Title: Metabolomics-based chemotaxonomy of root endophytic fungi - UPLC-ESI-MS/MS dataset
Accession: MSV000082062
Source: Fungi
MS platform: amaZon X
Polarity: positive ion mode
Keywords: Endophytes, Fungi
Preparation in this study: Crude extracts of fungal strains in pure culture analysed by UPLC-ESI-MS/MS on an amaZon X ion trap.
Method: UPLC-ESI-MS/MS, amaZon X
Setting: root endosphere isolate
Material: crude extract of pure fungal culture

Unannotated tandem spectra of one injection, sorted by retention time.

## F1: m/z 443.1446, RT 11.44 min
249.1990 [6];
255.1875 [4];
281.1559 [5];
283.1467 [9];
284.1766 [5];
297.1332 [4];
299.1936 [7];
301.1655 [30];
302.0893 [5];
311.2977 [24];
337.2599 [5];
355.1912 [9];
379.2419 [7];
380.1694 [5];
395.2867 [7];
397.2740 [21];
398.2652 [7];
405.3441 [5];
407.2655 [18];
408.2558 [6];
409.2528 [5];
413.2932 [6];
415.3304 [4];
423.2462 [32];
424.2953 [18];
425.2690 [100];
426.2417 [30];
441.3915 [4]

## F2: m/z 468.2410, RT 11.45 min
198.1280 [5];
283.1539 [5];
310.3286 [12];
311.3374 [23];
313.3484 [7];
326.3511 [49];
328.3314 [19];
342.0971 [6];
355.2020 [17];
356.1988 [7];
368.3798 [100];
369.3527 [27];
370.2824 [8];
391.2813 [35];
392.2733 [11];
407.3129 [7];
408.1013 [17];
409.2917 [14];
421.3544 [6];
424.3267 [7];
433.2113 [6];
437.2117 [8];
448.3000 [12];
449.2762 [36];
450.2812 [19];
451.2384 [35];
452.4029 [6];
466.5408 [35]

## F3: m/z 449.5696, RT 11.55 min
216.0845 [16];
266.9836 [25];
292.2410 [14];
293.1147 [18];
296.1754 [100];
304.1777 [16];
323.0976 [27];
324.1159 [15];
325.2719 [15];
329.1155 [17];
336.2095 [20];
374.2719 [22];
378.7723 [22];
405.3184 [17];
411.2504 [23];
411.6757 [19];
412.3192 [34];
413.0859 [21];
417.0532 [14];
418.1783 [39];
421.0875 [17];
429.4015 [23];
429.9287 [26];
430.3168 [21];
431.2254 [75];
432.2308 [36];
433.3313 [27];
434.2404 [16]

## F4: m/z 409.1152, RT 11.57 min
173.1058 [11];
177.1797 [7];
231.1418 [12];
255.1322 [12];
267.1852 [15];
268.1715 [9];
279.1255 [10];
281.1459 [10];
283.0739 [11];
285.1935 [18];
307.1574 [18];
309.1535 [8];
319.1817 [10];
321.2410 [20];
325.1894 [19];
335.2248 [19];
337.2103 [14];
339.1646 [30];
349.2174 [8];
351.2177 [17];
353.2509 [12];
373.2061 [19];
379.2775 [9];
381.2410 [12];
389.2369 [73];
390.2705 [23];
391.2441 [100];
392.2834 [17]

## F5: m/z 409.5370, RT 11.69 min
173.1290 [10];
185.1411 [10];
211.1259 [16];
213.1216 [9];
227.1727 [14];
241.2126 [13];
249.1947 [9];
251.1516 [10];
265.1857 [13];
267.1384 [100];
268.1960 [39];
269.1300 [40];
283.1233 [14];
285.1580 [41];
295.1647 [15];
311.2490 [14];
321.2015 [11];
323.1656 [11];
334.1482 [9];
335.1262 [14];
339.2318 [19];
351.2235 [14];
365.2008 [11];
380.2681 [11];
390.2372 [12];
391.2248 [51];
392.2297 [16];
393.2545 [28]

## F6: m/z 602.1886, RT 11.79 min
241.1977 [19];
269.1704 [18];
270.1467 [13];
312.3038 [6];
354.2797 [29];
355.2943 [8];
383.1844 [15];
384.2954 [6];
439.2615 [10];
467.2656 [8];
467.7908 [38];
468.2724 [24];
468.8304 [6];
488.7743 [27];
489.2898 [19];
489.8122 [7];
496.2694 [75];
497.3198 [16];
510.2589 [5];
524.3539 [17];
525.3478 [7];
538.2552 [5];
545.4467 [5];
545.8093 [28];
546.2825 [21];
592.8383 [100];
593.3289 [60];
593.8359 [21]

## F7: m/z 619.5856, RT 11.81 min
332.0822 [3];
375.0349 [2];
377.2883 [3];
390.1885 [4];
391.2053 [3];
403.7029 [3];
407.4715 [3];
436.2798 [3];
453.2324 [2];
500.6785 [2];
550.7933 [4];
560.0858 [8];
561.2897 [5];
564.7645 [100];
565.2642 [56];
565.7312 [7];
578.1317 [2];
583.1909 [3];
591.2607 [3];
598.9989 [2];
600.2943 [10];
601.2404 [9];
601.4187 [2];
602.1204 [4];
602.3063 [3];
603.2586 [6];
611.7744 [14];
612.2698 [17]

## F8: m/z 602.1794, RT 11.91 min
199.0018 [12];
241.1844 [27];
269.1887 [32];
270.0840 [16];
354.2373 [34];
383.2251 [43];
384.1889 [14];
386.3836 [21];
397.2124 [10];
439.2398 [17];
467.7921 [43];
468.2632 [27];
488.7850 [41];
489.2899 [17];
489.7668 [14];
490.3049 [16];
496.2883 [93];
497.2351 [18];
524.2667 [19];
545.7684 [55];
546.2893 [35];
554.3033 [10];
582.4238 [10];
584.2072 [11];
585.2166 [21];
592.7746 [100];
593.2996 [69];
593.7729 [27]

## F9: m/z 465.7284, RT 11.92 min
176.9959 [9];
239.0326 [9];
243.0844 [19];
253.0219 [11];
255.1155 [9];
287.2725 [13];
297.1902 [16];
298.3026 [16];
312.1451 [32];
313.1577 [20];
322.9593 [9];
340.1494 [15];
353.1198 [52];
354.1676 [28];
355.1048 [34];
380.9591 [9];
406.1468 [12];
407.2186 [11];
408.3198 [9];
421.3023 [40];
421.9285 [15];
425.0739 [12];
429.2882 [14];
446.3415 [22];
447.3695 [100];
448.1909 [39];
449.2529 [92];
457.6780 [12]

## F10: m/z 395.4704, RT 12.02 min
183.1443 [6];
185.1222 [4];
215.1596 [6];
227.0993 [3];
237.1383 [6];
241.1810 [10];
251.1683 [27];
252.1506 [4];
253.1989 [6];
269.1932 [31];
270.1635 [10];
271.1966 [13];
283.1910 [10];
293.1732 [33];
294.2295 [6];
295.2056 [5];
297.2056 [8];
307.2296 [22];
311.2165 [100];
312.2027 [27];
313.2150 [3];
325.2009 [13];
326.2252 [4];
335.2523 [8];
336.2422 [4];
337.2859 [6];
377.2926 [91];
378.2503 [24]

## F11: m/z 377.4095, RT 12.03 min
142.1453 [12];
143.0923 [12];
157.1121 [59];
158.0977 [11];
159.1280 [74];
160.0520 [9];
171.1119 [100];
172.1654 [9];
183.0518 [8];
185.1610 [23];
197.0790 [24];
199.0953 [19];
209.0255 [10];
211.1488 [28];
223.0378 [10];
225.1412 [8];
237.0667 [14];
251.1395 [42];
252.1295 [21];
253.1860 [41];
254.2133 [12];
265.2040 [7];
279.2291 [9];
283.1673 [14];
293.1979 [60];
294.2670 [17];
307.2136 [11];
335.1827 [9]

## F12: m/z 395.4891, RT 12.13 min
185.1328 [4];
197.1443 [4];
199.1272 [8];
201.0993 [4];
209.1232 [6];
211.1186 [6];
215.2122 [6];
237.1331 [4];
241.1679 [15];
251.1363 [21];
253.2004 [7];
269.1557 [33];
270.2388 [5];
271.2103 [9];
283.2207 [11];
293.2320 [35];
297.2257 [8];
307.2100 [23];
308.1733 [6];
311.2051 [94];
312.1678 [6];
321.2137 [5];
325.2072 [17];
335.2538 [8];
337.2210 [4];
353.2940 [5];
377.2874 [100];
378.2839 [14]

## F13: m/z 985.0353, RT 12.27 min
631.3179 [3];
710.4796 [4];
711.4210 [8];
716.4987 [5];
731.4606 [5];
754.4167 [3];
773.4175 [3];
787.4363 [5];
840.5798 [3];
843.5898 [8];
844.5130 [4];
845.5241 [4];
853.5297 [6];
858.6744 [5];
870.5859 [8];
871.5410 [11];
872.6599 [8];
885.4477 [4];
886.4771 [4];
887.4453 [4];
899.4961 [9];
900.6177 [12];
956.6556 [97];
957.6710 [100];
958.6343 [64];
966.5335 [4];
967.5814 [7];
968.5844 [3]

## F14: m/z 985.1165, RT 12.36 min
488.2766 [2];
710.5883 [3];
731.4366 [4];
754.3571 [6];
776.4756 [2];
786.5011 [4];
787.5781 [3];
789.5142 [3];
801.4156 [2];
843.6006 [6];
844.4622 [4];
844.6575 [3];
853.5518 [4];
858.5892 [3];
870.5565 [6];
871.6044 [8];
872.5073 [11];
885.6313 [4];
886.5498 [9];
899.5589 [9];
900.6127 [9];
901.5673 [3];
941.6699 [3];
956.6763 [78];
957.6855 [100];
958.6481 [39];
966.7701 [5];
967.6132 [5]

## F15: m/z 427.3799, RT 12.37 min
143.1185 [2];
147.1064 [2];
265.1536 [3];
285.1880 [20];
286.1397 [10];
299.1465 [5];
301.2230 [5];
302.0797 [2];
303.1527 [3];
304.1516 [9];
321.2075 [3];
325.1805 [3];
339.2156 [3];
369.3181 [2];
381.2762 [3];
382.2975 [3];
387.1664 [3];
391.3419 [9];
407.2541 [3];
408.2583 [4];
409.2658 [100];
410.2792 [44];
411.2856 [5]

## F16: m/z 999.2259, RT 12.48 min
617.5761 [4];
689.4580 [3];
730.5336 [2];
744.4914 [4];
768.6041 [3];
801.5194 [4];
802.5941 [2];
853.3889 [4];
857.5510 [5];
858.6757 [11];
859.6428 [5];
867.6254 [4];
869.5978 [3];
884.5473 [3];
885.5720 [13];
886.5128 [4];
899.5433 [4];
900.3199 [4];
900.5353 [3];
913.5494 [7];
914.6769 [7];
954.6568 [5];
970.6990 [77];
971.6436 [100];
972.6857 [35];
980.6812 [4];
981.6285 [8];
982.7559 [3]

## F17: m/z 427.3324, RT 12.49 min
215.1364 [9];
244.1969 [9];
255.1824 [11];
257.1618 [12];
267.1702 [19];
275.0920 [9];
283.1904 [12];
285.1653 [57];
286.1348 [12];
299.1682 [10];
301.1704 [8];
303.1449 [9];
307.1477 [9];
311.1624 [14];
313.2086 [8];
315.2136 [8];
321.1865 [9];
333.1901 [10];
339.1964 [10];
381.3017 [22];
387.1733 [11];
391.2705 [19];
397.3016 [7];
407.3224 [19];
408.2503 [26];
409.2253 [100];
410.2489 [32];
411.3383 [10]

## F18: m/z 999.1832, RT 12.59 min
504.3677 [3];
768.5110 [3];
769.3717 [2];
773.3764 [3];
800.5464 [4];
801.4971 [4];
857.5464 [8];
858.5861 [8];
859.6223 [6];
868.5161 [3];
871.5440 [3];
884.6621 [4];
885.5980 [11];
886.6475 [5];
887.6131 [3];
899.5232 [3];
900.5382 [9];
901.4898 [3];
913.6515 [7];
914.5574 [4];
915.5960 [3];
954.7087 [3];
955.7468 [3];
970.6871 [80];
971.6727 [100];
972.2996 [3];
972.6913 [46];
981.5836 [6]

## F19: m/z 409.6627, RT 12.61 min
187.1347 [20];
211.2205 [9];
227.1174 [9];
229.0490 [9];
231.1727 [12];
257.1678 [11];
265.0785 [12];
267.1843 [28];
271.2154 [9];
281.2368 [10];
283.1411 [22];
284.1226 [12];
285.1516 [48];
286.1529 [9];
293.1717 [16];
307.2307 [10];
321.1750 [19];
323.2321 [10];
325.2286 [22];
339.1663 [35];
351.2319 [26];
363.2238 [19];
373.2451 [13];
381.3095 [67];
382.2571 [21];
391.2675 [100];
392.3393 [29];
393.2682 [12]

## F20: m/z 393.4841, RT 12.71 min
171.1147 [7];
173.0967 [6];
199.1178 [7];
211.1307 [8];
213.1056 [13];
223.1087 [5];
225.1466 [6];
227.1222 [7];
239.1111 [13];
249.1390 [10];
251.1968 [13];
253.1593 [8];
265.2104 [6];
267.1652 [35];
268.1611 [100];
269.1601 [50];
281.1917 [6];
283.1714 [9];
291.1894 [12];
297.1603 [8];
309.1992 [65];
310.2015 [15];
311.2417 [13];
323.1906 [30];
324.3043 [7];
335.2423 [25];
375.2863 [58];
376.3532 [9]

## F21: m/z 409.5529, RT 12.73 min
173.1471 [8];
205.1533 [7];
209.1690 [10];
223.1422 [18];
225.1240 [9];
239.1959 [6];
249.1837 [11];
265.1709 [15];
266.1494 [6];
267.1460 [29];
269.2104 [7];
283.1918 [20];
284.1585 [44];
285.1729 [45];
286.1853 [6];
307.2077 [18];
309.1977 [13];
321.2048 [13];
325.2072 [8];
337.1721 [8];
351.2755 [9];
365.2600 [34];
373.2458 [8];
381.2728 [72];
382.2505 [17];
391.2718 [100];
392.2149 [22];
393.2671 [7]

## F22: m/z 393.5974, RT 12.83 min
177.1198 [7];
199.1709 [12];
211.1121 [9];
213.1692 [12];
227.1276 [14];
241.1878 [6];
249.1215 [12];
251.1229 [12];
265.1697 [14];
267.1603 [54];
268.1532 [56];
269.1429 [49];
281.2120 [7];
291.2233 [17];
293.1234 [7];
297.2240 [8];
305.1984 [8];
309.1498 [33];
310.1934 [9];
311.2195 [14];
323.1885 [28];
335.2325 [20];
336.2314 [8];
351.1644 [6];
352.2504 [14];
375.3160 [100];
376.2840 [7];
377.3150 [9]

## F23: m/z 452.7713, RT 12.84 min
244.3038 [7];
281.1760 [5];
295.1698 [8];
309.1791 [39];
311.1469 [8];
325.1767 [29];
337.1347 [11];
339.1268 [5];
393.2870 [5];
407.2956 [4];
410.2491 [15];
411.2105 [56];
412.3267 [7];
413.2042 [100];
430.8594 [8];
431.2383 [10];
431.9789 [19];
432.3131 [18];
432.8725 [24];
433.4132 [21];
433.8462 [12];
434.3445 [16];
435.3013 [15];
436.4031 [5];
440.2723 [4];
449.4800 [8];
449.9838 [7];
450.4717 [6]

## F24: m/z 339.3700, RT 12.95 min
107.0843 [9];
121.1609 [19];
153.1194 [24];
155.1710 [12];
190.0846 [9];
200.1479 [10];
205.1021 [9];
209.1234 [11];
212.9926 [13];
213.1590 [18];
219.1779 [14];
232.8657 [9];
238.1594 [12];
240.9943 [14];
241.2047 [11];
253.1780 [9];
254.9678 [11];
265.2549 [12];
266.1175 [10];
281.1190 [8];
283.1780 [9];
303.3065 [12];
304.2405 [12];
321.0304 [14];
321.2760 [100];
322.2497 [12];
323.1912 [10]

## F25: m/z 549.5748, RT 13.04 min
269.1230 [9];
300.3074 [2];
303.1386 [100];
304.0992 [18];
333.2274 [3];
373.1625 [6];
419.1561 [9];
420.3087 [2];
421.2786 [4];
424.2375 [3];
436.2049 [5];
438.2883 [5];
440.3002 [4];
452.2769 [2];
459.4279 [3];
461.3296 [7];
463.2920 [4];
487.2944 [5];
505.2585 [25];
506.1782 [3];
507.3115 [3];
510.7450 [3];
521.1779 [4];
527.1817 [3];
530.7649 [2];
531.2521 [24];
532.2852 [9];
533.4812 [2]

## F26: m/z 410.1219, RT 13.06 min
125.1052 [18];
173.1823 [13];
191.0504 [15];
213.1262 [10];
215.1434 [13];
249.1479 [17];
265.1397 [19];
267.1730 [27];
268.1264 [7];
269.0621 [7];
281.1444 [9];
285.1413 [7];
287.0892 [8];
291.1710 [7];
295.1858 [8];
309.2219 [12];
321.2528 [9];
323.1639 [9];
325.2868 [13];
327.2318 [7];
337.2720 [12];
349.3057 [9];
351.2557 [9];
365.2574 [9];
369.2452 [16];
391.2765 [26];
392.2714 [26];
393.2373 [100]

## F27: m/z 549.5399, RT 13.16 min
282.2696 [23];
292.2412 [100];
293.2563 [18];
294.2512 [15];
300.2385 [36];
301.3542 [13];
303.1337 [46];
309.2933 [10];
318.3160 [22];
356.2787 [13];
369.3152 [20];
398.3206 [15];
419.2179 [72];
420.2331 [25];
436.2383 [43];
437.2172 [25];
438.2623 [8];
439.2741 [17];
449.2010 [22];
450.0798 [9];
461.2439 [9];
504.2588 [8];
505.2617 [14];
515.2964 [11];
527.4189 [8];
530.4002 [47];
531.3698 [27];
532.3690 [11]

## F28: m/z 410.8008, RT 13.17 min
125.1678 [8];
173.0959 [7];
191.1045 [8];
199.1086 [11];
215.1150 [9];
229.1492 [9];
241.1674 [8];
265.0883 [11];
267.1419 [20];
269.1672 [19];
283.1661 [20];
285.1612 [36];
286.1588 [8];
287.1790 [18];
309.1857 [16];
321.1677 [9];
323.1690 [12];
325.1483 [8];
327.1836 [11];
337.2871 [11];
339.2379 [12];
365.2478 [14];
375.2844 [12];
381.2300 [8];
391.2669 [56];
392.2317 [24];
393.2878 [100];
394.2834 [19]

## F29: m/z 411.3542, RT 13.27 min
187.1537 [11];
190.1339 [11];
191.1106 [16];
215.1353 [13];
225.1318 [11];
245.1686 [12];
265.1454 [12];
267.1709 [23];
269.1569 [20];
283.1065 [21];
284.1379 [12];
285.1754 [27];
286.1128 [14];
287.1361 [21];
309.1848 [15];
323.3140 [14];
325.2163 [10];
327.1921 [12];
340.2584 [23];
341.1562 [14];
351.2693 [12];
373.1884 [12];
381.2966 [12];
391.2735 [41];
392.2587 [24];
392.9860 [12];
393.3175 [100];
394.2960 [40]

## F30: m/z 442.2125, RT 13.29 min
203.2112 [6];
257.1057 [5];
269.1920 [5];
313.1489 [6];
316.1408 [10];
341.2940 [5];
343.2528 [5];
358.0262 [9];
390.7580 [5];
395.2774 [17];
396.2568 [13];
397.3144 [17];
399.2676 [5];
404.1517 [7];
404.3277 [6];
405.2555 [8];
407.2810 [10];
408.3077 [7];
409.2695 [28];
410.2769 [9];
411.3730 [6];
412.1858 [7];
413.2720 [5];
414.3636 [6];
422.2341 [33];
423.2595 [100];
424.3186 [53];
425.2776 [35]

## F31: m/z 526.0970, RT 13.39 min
177.0643 [16];
189.1193 [25];
213.1941 [13];
257.2364 [44];
270.2559 [96];
271.2347 [26];
272.2735 [16];
283.2521 [100];
284.2573 [22];
288.2349 [13];
297.2896 [20];
301.1071 [23];
327.2009 [30];
339.1761 [36];
340.0580 [13];
414.2094 [10];
447.2740 [43];
451.2578 [28];
452.3250 [12];
464.2448 [12];
467.2874 [10];
479.1870 [14];
480.2418 [12];
481.3130 [11];
506.3484 [17];
507.2815 [59];
508.3945 [36];
509.4251 [12]

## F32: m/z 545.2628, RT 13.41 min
169.0845 [41];
218.9991 [33];
349.1402 [20];
365.1072 [13];
393.2031 [14];
394.1863 [12];
397.2511 [100];
398.2528 [15];
433.1982 [25];
451.1776 [13];
483.2953 [21];
484.4625 [11];
485.3338 [15];
499.2056 [20];
501.2983 [18];
503.2620 [12];
508.3030 [11];
513.2257 [18];
514.2865 [17];
515.2372 [44];
516.2123 [19];
517.3628 [15];
525.2466 [14];
526.3693 [56];
527.3890 [53];
528.4090 [13];
529.2147 [20];
543.4236 [41]

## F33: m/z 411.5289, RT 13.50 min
121.0667 [23];
147.1433 [14];
161.1131 [12];
171.0553 [18];
173.1216 [24];
189.0737 [26];
191.0695 [38];
223.1143 [20];
252.0927 [13];
267.0783 [24];
269.1702 [85];
270.2075 [20];
283.1258 [15];
285.1360 [76];
286.2148 [19];
287.1869 [38];
295.2488 [14];
299.1458 [16];
311.2153 [13];
323.1552 [14];
323.3615 [12];
341.2367 [19];
353.2581 [49];
354.2667 [13];
384.2376 [13];
392.2886 [36];
393.2644 [100];
394.2866 [16]

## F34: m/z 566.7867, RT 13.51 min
294.2095 [3];
327.1465 [3];
341.2954 [82];
342.3265 [12];
359.0108 [2];
359.2182 [3];
360.9421 [3];
386.1786 [3];
386.9526 [5];
387.2163 [100];
387.7159 [57];
388.2369 [46];
388.7042 [22];
389.2690 [12];
390.9004 [3];
415.2345 [6];
420.1478 [2];
424.4595 [2];
437.2098 [2];
454.3035 [3];
489.2155 [4];
507.1336 [5];
509.2621 [2];
519.0983 [4];
522.1954 [2];
547.7405 [3];
548.4717 [3];
550.2686 [7]

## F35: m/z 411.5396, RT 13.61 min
145.1491 [18];
159.1222 [15];
162.2069 [16];
173.1081 [25];
175.1800 [21];
191.1007 [25];
227.0949 [28];
229.0634 [16];
241.1250 [17];
251.1627 [34];
267.1819 [16];
269.1558 [89];
271.1208 [15];
284.1447 [24];
285.1731 [63];
286.1744 [16];
287.1986 [52];
323.1629 [15];
326.1635 [19];
353.2057 [44];
354.2762 [18];
365.3174 [17];
375.2712 [25];
382.3531 [19];
392.2682 [67];
393.2411 [100];
394.3032 [43];
395.2979 [30]

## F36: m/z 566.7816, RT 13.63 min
284.3051 [11];
341.3684 [75];
343.3011 [13];
385.7165 [24];
387.2008 [100];
387.6937 [60];
388.2068 [66];
388.7713 [23];
437.2765 [12];
439.2101 [25];
443.9003 [12];
453.2125 [33];
453.3945 [12];
455.3055 [18];
468.9950 [13];
503.3112 [12];
507.4037 [13];
509.0788 [11];
521.1104 [16];
546.9047 [12];
547.4493 [47];
548.3032 [25];
548.5918 [12];
549.4181 [21];
550.3820 [31];
550.9680 [16];
551.3545 [69];
565.2444 [15]

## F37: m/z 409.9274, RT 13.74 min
161.1058 [6];
173.1567 [10];
211.1150 [6];
215.1077 [10];
231.1605 [8];
237.1471 [7];
251.1403 [9];
265.2208 [13];
267.1736 [14];
269.1996 [9];
279.1528 [8];
283.1391 [23];
284.1720 [100];
285.1409 [49];
286.1388 [12];
287.1696 [11];
289.0414 [6];
307.1688 [23];
311.1877 [6];
325.1401 [10];
335.3077 [9];
339.1680 [11];
341.1769 [8];
363.3002 [29];
381.2832 [11];
391.2384 [29];
392.3435 [12];
393.2648 [35]

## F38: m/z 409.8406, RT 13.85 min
133.1293 [5];
187.1207 [4];
189.1111 [11];
203.0811 [4];
215.1204 [5];
217.1332 [6];
229.0766 [8];
243.0912 [5];
257.1974 [6];
265.1359 [6];
267.1855 [11];
269.1191 [7];
283.1338 [22];
284.1418 [15];
285.1518 [100];
286.1203 [16];
287.2144 [4];
297.1364 [6];
307.1394 [6];
311.2490 [12];
321.2034 [10];
325.1308 [6];
339.1840 [33];
340.1532 [5];
381.2254 [4];
391.2807 [25];
392.3253 [5];
393.2793 [7]

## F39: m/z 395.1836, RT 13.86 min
125.1414 [8];
173.0966 [11];
183.0969 [12];
199.1653 [9];
201.1019 [8];
223.1772 [8];
225.1036 [10];
227.1318 [12];
237.1446 [11];
241.0884 [11];
251.1157 [26];
253.1710 [13];
268.1329 [31];
269.1783 [40];
270.2056 [15];
271.1973 [13];
283.2175 [10];
293.2281 [35];
297.2397 [15];
307.2469 [21];
309.2127 [8];
311.1898 [100];
325.1964 [17];
335.2612 [15];
375.2979 [20];
376.1985 [12];
377.2625 [98];
378.2592 [31]

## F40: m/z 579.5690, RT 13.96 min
315.1131 [4];
450.2642 [3];
468.2718 [4];
469.2309 [2];
517.3816 [19];
518.3318 [5];
519.3856 [3];
561.3301 [100];
562.3433 [48];
563.3228 [8]

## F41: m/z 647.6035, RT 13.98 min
235.1128 [9];
273.0186 [3];
291.0539 [11];
329.1760 [16];
330.1940 [4];
331.0790 [3];
347.2220 [15];
348.1007 [5];
385.2274 [46];
386.1943 [10];
403.2974 [3];
423.1526 [4];
441.2856 [100];
442.2660 [36];
479.3315 [3];
527.4432 [3];
535.2252 [10];
539.1170 [3];
557.7196 [2];
591.2925 [46];
592.2856 [17];
593.3135 [7];
611.3459 [2];
613.2723 [2];
628.3003 [4];
629.3442 [3];
630.4387 [3];
645.3014 [3]

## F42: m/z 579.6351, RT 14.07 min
315.1956 [3];
468.2552 [12];
469.3289 [3];
517.3188 [11];
518.4089 [4];
519.3049 [4];
560.4409 [3];
561.3506 [100];
562.3536 [56];
563.0330 [3];
563.3958 [12]

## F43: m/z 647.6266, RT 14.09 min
235.0844 [14];
291.0551 [11];
292.0461 [3];
329.1189 [10];
330.1198 [4];
347.1515 [16];
367.1830 [4];
385.2298 [38];
386.2462 [6];
402.2970 [4];
403.2967 [5];
423.2434 [6];
441.2991 [100];
442.3051 [35];
479.1978 [3];
527.3972 [46];
528.3643 [16];
535.3245 [3];
536.3564 [6];
567.3584 [3];
584.3949 [3];
591.3597 [41];
592.3301 [18];
593.3188 [4];
602.2408 [3];
628.4125 [2];
629.3588 [9];
630.3503 [6]

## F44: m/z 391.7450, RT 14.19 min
149.0253 [10];
177.1540 [61];
178.1496 [14];
185.1259 [11];
199.1206 [18];
213.1420 [12];
223.1542 [16];
225.1739 [11];
227.0720 [11];
249.0992 [26];
263.1666 [20];
265.1495 [12];
267.1649 [46];
268.1594 [39];
275.1310 [10];
289.1678 [100];
290.1677 [22];
293.1548 [20];
306.1480 [15];
307.1559 [42];
308.1813 [10];
320.1718 [17];
321.1716 [37];
322.1747 [13];
347.1832 [21];
375.2721 [13];
376.2483 [40];
377.2624 [15]

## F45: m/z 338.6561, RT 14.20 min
107.1258 [4];
111.1359 [6];
123.1559 [7];
125.0904 [8];
135.1421 [12];
137.1005 [4];
149.0846 [5];
153.1494 [6];
156.1842 [6];
163.1964 [7];
177.1740 [6];
184.1286 [5];
191.1671 [8];
193.1865 [5];
198.0641 [5];
205.2159 [6];
212.1991 [10];
219.2751 [5];
223.2146 [4];
226.1941 [7];
233.1527 [5];
240.1826 [7];
247.2106 [8];
282.2357 [5];
303.3037 [94];
304.3350 [21];
321.3022 [100];
322.2944 [20]

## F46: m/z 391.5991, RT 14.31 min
149.0619 [86];
167.0270 [32];
177.1874 [100];
199.1384 [17];
209.0999 [22];
213.0856 [25];
223.1006 [22];
225.1236 [17];
227.1359 [26];
237.1232 [25];
249.1855 [40];
263.1515 [30];
265.1334 [24];
267.1350 [47];
268.1358 [75];
275.1680 [26];
279.0352 [48];
283.0903 [17];
289.1686 [100];
290.2062 [18];
293.1185 [28];
306.1535 [19];
307.1522 [64];
320.2270 [21];
321.2005 [58];
347.2395 [24];
373.2429 [32];
376.2159 [50]

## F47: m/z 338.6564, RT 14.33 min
109.1183 [6];
128.1560 [7];
135.0625 [6];
137.0828 [8];
139.0361 [6];
142.1489 [7];
149.1743 [19];
153.1085 [5];
163.1569 [8];
167.0975 [5];
170.1504 [4];
177.0562 [3];
179.2300 [9];
189.0163 [10];
191.1744 [5];
205.1631 [9];
219.1536 [10];
226.2243 [8];
254.1872 [5];
265.2596 [5];
267.0794 [11];
268.2387 [7];
296.3657 [9];
303.2707 [100];
304.2955 [18];
320.2670 [4];
321.2881 [88];
322.3199 [17]

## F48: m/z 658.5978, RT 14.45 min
286.1425 [7];
309.2106 [5];
340.1934 [5];
380.2710 [6];
382.3015 [27];
383.2777 [6];
384.2979 [8];
410.2794 [25];
411.1787 [7];
425.2755 [5];
426.2645 [8];
428.2841 [10];
429.2499 [7];
459.1948 [5];
527.3842 [6];
554.2688 [6];
557.3695 [5];
579.3123 [5];
601.4074 [100];
602.4170 [16];
611.2490 [5];
613.0247 [5];
619.4405 [14];
620.4615 [19];
621.3994 [7];
640.2774 [12];
641.3189 [15];
656.6689 [5]

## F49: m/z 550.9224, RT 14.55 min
227.2374 [7];
295.1973 [3];
296.2931 [4];
297.2356 [4];
298.3513 [100];
310.2715 [4];
313.3362 [5];
317.1459 [4];
343.0766 [4];
437.3289 [7];
453.3654 [3];
463.4411 [8];
465.2385 [4];
483.1898 [4];
487.1370 [3];
487.3798 [5];
488.2486 [4];
504.3588 [15];
505.0093 [8];
505.2694 [9];
506.2014 [5];
506.4344 [4];
508.3062 [3];
531.3308 [5];
532.3337 [10];
533.4642 [6];
534.4518 [26];
549.3548 [7]

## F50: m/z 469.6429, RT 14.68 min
131.1467 [18];
266.1155 [9];
270.2820 [100];
283.1391 [17];
298.2411 [8];
305.1780 [8];
312.3661 [14];
328.2404 [11];
336.3752 [10];
345.1621 [32];
351.0530 [26];
368.2346 [10];
381.1155 [8];
384.3347 [10];
393.2406 [11];
406.9928 [14];
419.0162 [8];
422.3972 [9];
424.1790 [33];
424.9593 [21];
427.0236 [9];
436.3754 [19];
439.2098 [10];
450.2427 [11];
450.9935 [10];
451.1819 [11];
453.4633 [9];
454.1468 [16]

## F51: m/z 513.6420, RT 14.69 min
145.0530 [42];
171.1788 [65];
176.9887 [31];
224.0528 [45];
228.2382 [59];
233.0841 [29];
284.2902 [46];
311.1345 [32];
315.0534 [52];
327.1233 [99];
338.0532 [42];
363.2764 [80];
398.2163 [50];
429.3657 [43];
436.4592 [35];
438.0852 [66];
455.1459 [43];
469.2015 [33];
472.4055 [100];
479.1951 [41];
494.2541 [46];
495.2762 [41];
496.3114 [33];
496.5853 [82];
497.1483 [29];
503.5034 [42];
505.7404 [39];
511.3803 [34]
